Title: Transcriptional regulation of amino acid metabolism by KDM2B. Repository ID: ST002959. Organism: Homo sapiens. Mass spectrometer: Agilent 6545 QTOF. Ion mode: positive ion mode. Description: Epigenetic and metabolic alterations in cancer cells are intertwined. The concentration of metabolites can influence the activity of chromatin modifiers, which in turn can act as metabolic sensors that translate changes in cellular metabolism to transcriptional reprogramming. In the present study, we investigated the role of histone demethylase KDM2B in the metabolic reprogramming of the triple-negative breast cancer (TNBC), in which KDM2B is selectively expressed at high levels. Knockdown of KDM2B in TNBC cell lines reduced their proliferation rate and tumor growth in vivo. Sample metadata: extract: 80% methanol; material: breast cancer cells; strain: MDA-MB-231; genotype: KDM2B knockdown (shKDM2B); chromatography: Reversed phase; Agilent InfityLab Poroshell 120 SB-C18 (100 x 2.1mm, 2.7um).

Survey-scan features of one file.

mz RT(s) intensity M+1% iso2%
367.1875 272 2.1e5 15 -
477.1750 272 2.0e5 21 -
447.2138 272 1.8e5 - -
309.0049 272 1.8e5 - -
439.2277 272 1.7e5 - -
160.1158 272 1.5e5 - -
103.0867 272 1.5e5 - -
290.1749 272 8.3e5 - -
274.6459 272 1.8e5 - -
346.1599 272 1.7e5 - -
158.0962 274 2.5e5 - -
119.0855 275 3.9e5 - -
254.1593 275 1.8e5 - -
209.1013 275 1.7e5 - -
243.1331 275 1.3e6 13 -
449.2234 275 2.4e5 16 -
302.1951 276 3.5e5 17 -
201.1467 277 1.8e5 22 -
233.0585 278 9.9e5 - -
426.4799 278 1.9e5 48 -
240.1801 279 6.5e5 - -
212.1490 279 5.4e5 - -
426.7305 279 2.0e5 - -
191.9716 279 1.6e5 - -
152.1280 280 1.2e6 - -
180.1591 280 7.3e5 - -
135.1012 280 6.8e5 - -
568.3033 280 1.7e5 84 -
493.1945 280 2.5e5 23 -
134.9963 281 8.4e5 - -
382.1957 281 3.5e5 20 -
222.1120 281 1.8e5 - -
295.0774 282 1.7e5 - -
146.1173 282 1.4e6 7 -
213.1593 282 1.6e5 - -
194.0073 283 1.9e5 - -
469.1244 284 1.7e5 14 -
152.0702 284 1.7e5 - -
332.1811 285 2.8e5 18 -
111.0441 285 1.9e5 - -
274.1756 285 1.8e5 - -
483.1205 285 3.0e5 23 8
231.1698 286 3.9e5 - -
239.1053 288 2.8e5 - -
208.0635 288 2.0e5 - -
235.1104 289 8.3e5 14 4
276.1009 289 3.7e5 24 -
203.1387 290 1.9e5 - -
206.1021 290 6.8e5 9 -
146.0809 290 2.8e5 - -
120.0655 290 2.4e5 - -
496.7275 291 1.8e5 50 -
229.1542 291 1.5e5 - -
412.7099 292 2.3e5 42 -
384.1146 294 2.2e5 14 -
260.1596 297 4.5e5 10 -
238.1067 297 3.4e5 - -
252.6365 297 2.3e5 - -
234.1328 298 3.0e5 - -
280.1287 299 1.4e6 13 2
175.9849 299 3.8e5 - -
180.1591 301 1.4e6 8 -
135.1013 301 1.3e6 - -
146.1173 301 7.2e5 - -
224.1656 301 2.4e5 - -
467.6943 301 1.9e5 39 -
197.1278 301 3.7e5 - -
250.1278 301 1.5e5 - -
243.1825 302 3.0e5 32 -
91.0393 303 2.1e5 - -
367.1497 304 7.3e5 19 -
294.6745 304 1.8e5 - -
247.1280 304 1.8e5 - -
436.2279 304 1.8e5 18 -
474.7022 305 2.1e5 35 -
344.1810 306 1.5e5 - -
305.0219 306 5.3e5 16 36
113.0598 306 4.0e5 - -
160.0755 306 3.0e5 - -
237.0863 306 2.8e5 - -
293.1156 306 2.4e5 - -
142.0648 306 2.1e5 - -
336.0393 306 2.0e5 14 -
431.1679 306 1.8e5 - -
149.9971 306 1.8e5 - -
235.1684 306 1.5e5 - -
227.0785 307 1.5e6 12 -
144.0806 307 1.5e6 - -
294.1438 307 1.5e6 16 -
118.0651 307 1.4e6 - -
304.0135 307 7.2e5 - -
289.0493 307 6.3e5 - -
234.0787 307 5.4e5 - -
288.1950 307 4.3e5 - -
143.0726 307 3.5e5 - -
250.1543 307 3.4e5 - -
91.0546 307 2.9e5 - -
221.0917 307 2.7e5 - -
243.0523 307 1.7e5 - -
447.1330 307 1.5e5 - -
463.1047 307 1.5e5 - -
407.1702 307 1.5e5 - -
258.0082 308 1.5e5 - -
158.0836 308 3.3e5 - -
223.1071 308 3.2e5 - -
176.0737 309 5.5e5 - -
202.0860 309 2.6e5 - -
86.0969 310 4.6e5 - -
295.1643 310 4.2e5 19 -
165.1119 310 2.8e5 - -
129.0545 311 1.7e5 - -
117.1023 312 4.8e5 - -
392.1478 312 1.7e5 16 -
231.1701 313 8.3e5 - -
200.0914 313 3.5e5 - -
338.2048 314 1.5e6 49 -
506.8035 314 5.6e5 56 -
428.7466 315 3.3e5 52 -
357.1112 315 1.9e5 - -
347.1922 317 4.1e5 - -
160.0965 317 2.0e5 - -
244.1538 317 1.9e5 - -
247.1434 317 1.7e5 - -
274.1756 318 4.2e5 13 -
307.1314 318 3.4e5 18 4
127.0389 318 7.5e5 - -
229.1180 318 3.5e5 - -
120.0655 318 2.1e5 - -
270.1683 318 1.5e5 25 -
279.1367 318 1.5e5 - -
152.0702 321 1.5e5 - -
144.0653 323 1.4e6 - -
253.1210 323 1.1e6 9 -
237.1260 323 8.0e5 12 -
190.0527 323 2.1e5 - -
503.7339 323 1.5e5 57 -
222.0791 323 9.5e5 10 -
234.0787 323 4.9e5 - -
86.0605 323 3.3e5 - -
281.1123 324 1.5e6 12 2
277.1175 326 5.2e5 - -
310.1488 326 2.9e5 11 -
424.2067 326 2.5e5 27 -
109.1014 326 2.3e5 - -
168.0075 326 1.8e5 - -
177.9802 328 1.8e5 - -
413.2027 328 1.7e5 21 -
173.0285 329 9.5e5 - -
152.1276 329 4.0e5 - -
180.1591 329 3.6e5 - -
293.1152 329 4.0e5 15 -
229.1543 329 1.7e5 - -
192.0652 331 9.2e5 11 -
324.0922 331 1.2e6 12 4
136.0615 331 1.1e6 - -
296.0802 331 6.5e5 12 -
338.1079 331 4.6e5 15 -
323.0957 331 2.9e5 - -
332.1807 331 1.8e5 17 -
356.1180 331 1.5e5 12 -
258.6618 332 6.3e5 37 -
161.9810 332 2.9e5 - -
270.1538 332 2.4e5 - -
268.1032 332 2.2e5 12 -
875.5575 333 3.7e5 - -
1094.9452 333 2.8e5 - -
876.1592 333 2.2e5 - -
256.1749 334 1.5e6 11 -
284.2063 334 4.8e5 12 -
1094.4469 334 4.4e5 13 -
875.7557 334 4.0e5 - -
1094.1959 334 3.9e5 93 -
875.9585 334 3.7e5 - -
875.3565 334 1.9e5 61 -
1093.9408 334 1.9e5 - -
316.2267 334 1.5e5 - -
393.1791 335 5.1e5 15 -
114.0914 336 3.8e5 - -
178.0528 336 8.4e5 - -
195.0792 336 3.0e5 - -
250.1276 337 1.7e5 - -
263.1422 339 8.8e5 - -
279.1367 339 6.1e5 13 -
261.1437 339 1.2e6 - -
478.7531 340 2.4e5 59 -
353.8660 340 1.9e5 65 -
486.7502 340 1.6e5 43 -
269.0944 341 6.3e5 11 -
136.9892 342 9.2e5 - -
295.1642 344 1.7e5 26 -
216.1225 345 2.0e5 - -
232.1536 346 2.1e5 14 -
204.1226 347 2.6e5 - -
421.2555 349 2.3e5 20 -
158.0962 349 2.2e5 - -
130.1590 349 9.9e5 - -
120.0807 349 6.4e5 - -
157.1334 351 1.0e6 - -
333.1554 351 2.5e5 - -
95.0858 351 1.5e5 - -
